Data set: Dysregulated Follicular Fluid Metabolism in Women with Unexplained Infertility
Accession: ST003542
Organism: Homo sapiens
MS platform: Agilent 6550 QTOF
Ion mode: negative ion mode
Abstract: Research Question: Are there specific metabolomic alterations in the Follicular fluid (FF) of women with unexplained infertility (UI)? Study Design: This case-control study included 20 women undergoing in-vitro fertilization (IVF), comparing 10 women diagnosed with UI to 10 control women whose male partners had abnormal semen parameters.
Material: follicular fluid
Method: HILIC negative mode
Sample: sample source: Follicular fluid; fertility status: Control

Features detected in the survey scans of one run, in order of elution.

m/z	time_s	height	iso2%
279.0639	747	7.4e2	-
333.0936	747	4.7e2	-
401.0717	747	4.5e2	-
219.0461	747	3.4e2	-
143.0303	747	3.1e2	-
335.0415	747	2.7e2	-
611.1341	748	9.2e2	-
337.9195	748	8.6e2	-
218.0613	748	7.5e2	-
190.9946	748	6.5e2	-
203.0526	748	6.4e2	-
213.9650	748	3.2e2	-
177.8421	748	3.1e2	-
203.8271	749	5.7e2	-
496.0639	749	3.2e2	-
207.0303	749	2.9e2	-
140.0314	750	2.9e2	-
246.9451	750	2.9e2	-
317.0203	751	6.6e2	-
301.9440	751	3.7e2	-
323.0628	751	3.3e2	-
542.1974	751	2.8e2	-
186.8690	752	1.3e3	-
399.1059	752	4.9e2	-
455.2056	752	4.9e2	-
200.0515	752	4.6e2	-
268.0814	752	3.8e2	-
157.8588	752	3.8e2	-
503.0688	752	3.2e2	-
270.0374	752	2.8e2	-
612.1385	752	2.7e2	-
126.0233	754	5.9e2	-
295.0272	754	4.5e2	-
318.0568	754	4.1e2	-
211.9694	758	6.2e2	-
114.9998	758	6.1e2	-
277.0433	758	4.7e2	-
276.9722	760	4.2e2	-
488.1505	760	3.9e2	-
618.2959	760	3.0e2	-
419.0783	761	5.7e2	-
330.0743	761	4.7e2	-
122.0217	761	3.6e2	-
153.0157	761	3.0e2	-
429.0687	761	2.9e2	-
196.8065	762	1.1e3	-
402.1329	762	8.1e2	-
190.0556	762	5.3e2	-
121.0265	762	3.1e2	-
431.1644	763	7.7e2	-
255.0123	763	5.2e2	-
187.9372	763	4.2e2	-
135.0439	763	4.1e2	-
545.2428	763	3.9e2	-
268.0776	763	3.8e2	-
335.9225	764	1.3e3	-
288.1141	764	1.2e3	-
216.0938	764	8.0e2	-
404.1356	764	6.6e2	-
436.1010	764	6.5e2	-
516.5573	764	5.0e2	-
524.5614	764	4.1e2	-
332.1063	764	4.0e2	-
481.1201	764	3.8e2	-
237.0874	764	3.8e2	-
221.8974	764	3.7e2	-
127.0475	764	2.9e2	-
560.1901	764	2.8e2	-
482.1172	766	8.6e2	-
171.0153	766	7.5e2	-
473.1692	766	6.8e2	-
442.5643	766	4.9e2	-
255.2278	766	4.0e2	-
661.3187	766	3.8e2	-
153.0195	766	3.3e2	-
442.0959	770	7.4e2	-
502.2021	770	5.4e2	-
297.0742	770	4.9e2	-
268.0800	770	4.6e2	-
126.9009	770	4.0e2	-
363.1341	770	3.9e2	-
149.0418	771	1.7e3	-
165.8321	771	1.1e3	-
375.0949	771	9.2e2	-
292.0981	771	6.3e2	-
217.0240	771	4.8e2	-
373.8959	774	1.3e3	-
267.0670	774	6.8e2	-
444.0886	774	4.5e2	-
306.0523	774	4.4e2	-
420.0975	774	3.6e2	-
196.0274	774	3.3e2	-
100.0730	774	2.9e2	-
238.0466	775	7.2e2	-
147.0260	775	6.7e2	-
118.9771	775	4.3e2	-
306.0580	775	3.8e2	-
305.0583	775	3.1e2	-
480.0650	775	3.1e2	-
297.0797	776	7.2e2	-
